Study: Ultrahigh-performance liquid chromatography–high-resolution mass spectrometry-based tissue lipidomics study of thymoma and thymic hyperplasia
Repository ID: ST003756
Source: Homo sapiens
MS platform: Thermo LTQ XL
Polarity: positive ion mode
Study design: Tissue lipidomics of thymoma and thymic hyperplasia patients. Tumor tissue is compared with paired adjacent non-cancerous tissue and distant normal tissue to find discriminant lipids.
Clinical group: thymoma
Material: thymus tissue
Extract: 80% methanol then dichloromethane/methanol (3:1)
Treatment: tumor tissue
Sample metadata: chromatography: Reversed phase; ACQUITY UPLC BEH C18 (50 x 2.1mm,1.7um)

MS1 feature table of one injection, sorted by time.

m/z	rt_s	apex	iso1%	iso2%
747.668	633	1.5e4	-	-
102.127	634	1.3e5	-	-
842.587	634	1.7e4	69	-
775.624	634	1.3e4	-	-
746.572	635	6.3e4	-	-
746.501	635	2.0e4	55	-
746.704	635	2.0e4	-	-
824.638	635	4.0e4	22	-
746.554	635	3.3e4	-	-
104.070	635	1.4e4	-	-
746.648	637	4.0e4	46	14
747.558	638	1.2e4	44	-
812.642	639	2.1e4	-	-
196.839	639	1.8e4	-	-
635.617	640	2.8e4	-	-
665.509	640	1.7e4	46	-
681.483	640	1.6e4	43	-
639.494	640	1.3e4	38	-
746.734	640	1.3e4	-	-
746.470	640	1.3e4	-	-
720.563	640	1.2e4	-	-
121.122	642	1.2e5	-	-
780.588	642	4.1e4	-	-
796.655	642	2.1e4	-	-
774.625	643	8.5e4	-	-
770.601	643	6.6e4	-	-
811.664	643	1.2e4	-	-
584.523	644	4.1e4	-	-
746.543	644	1.5e4	-	-
660.534	645	1.3e4	-	-
812.584	645	1.3e4	-	-
502.496	646	2.0e4	-	-
781.591	646	1.9e4	-	-
636.621	646	1.3e4	-	-
524.538	647	1.1e5	25	-
662.558	647	5.3e4	-	-
826.628	647	2.1e4	55	-
569.596	647	1.4e4	-	-
820.581	648	3.8e4	59	13
797.571	648	1.3e4	-	-
585.526	650	1.4e4	-	-
890.659	650	3.5e4	-	-
888.643	650	2.5e4	53	-
612.554	650	1.9e4	39	-
797.587	654	4.8e4	31	-
771.602	654	2.8e4	-	-
891.663	655	1.8e4	-	-
865.647	656	9.2e4	-	-
827.660	656	2.9e4	44	-
653.522	656	1.4e4	-	-
198.720	656	1.3e4	-	-
838.548	656	1.3e4	-	-
121.122	657	1.3e5	-	-
802.619	657	2.5e4	18	-
770.634	657	2.2e4	29	-
838.608	658	2.9e4	-	-
528.511	658	1.4e4	-	-
838.676	659	3.4e4	51	-
550.554	659	3.0e4	33	-
629.526	659	2.7e4	-	-
866.650	659	2.7e4	24	-
862.628	659	2.2e4	-	-
838.580	659	1.9e4	-	-
816.627	659	1.4e4	29	-
770.538	661	3.8e4	44	16
770.514	661	2.4e4	44	-
770.618	661	1.7e4	-	-
770.501	661	1.6e4	67	-
196.839	662	2.2e4	-	-
756.569	662	1.5e4	-	-
839.666	663	1.8e4	-	-
800.634	663	1.7e4	-	-
188.142	663	1.4e4	-	-
752.475	663	1.5e4	-	-
630.525	663	1.2e4	-	-
755.566	665	1.3e5	-	-
774.537	665	1.7e4	52	-
198.715	665	1.2e4	-	-
798.635	666	1.1e5	51	-
712.586	666	7.6e4	47	-
796.568	666	1.5e4	-	-
668.582	667	3.2e4	44	-
740.618	667	2.9e4	40	14
752.515	667	2.8e4	50	-
752.612	667	2.4e4	41	-
752.482	667	1.8e4	48	-
838.696	667	1.3e4	-	-
779.593	667	1.2e4	-	-
838.665	668	2.9e4	44	-
753.591	668	2.3e4	-	-
196.840	668	2.1e4	-	-
838.712	668	1.4e4	-	-
868.524	668	1.3e4	-	-
752.535	669	4.6e4	52	-
758.567	669	2.2e4	-	-
752.499	669	2.0e4	46	-
616.497	670	1.9e4	-	-
732.553	671	6.9e4	39	12
782.566	671	3.0e4	47	-
631.468	672	3.2e4	41	12
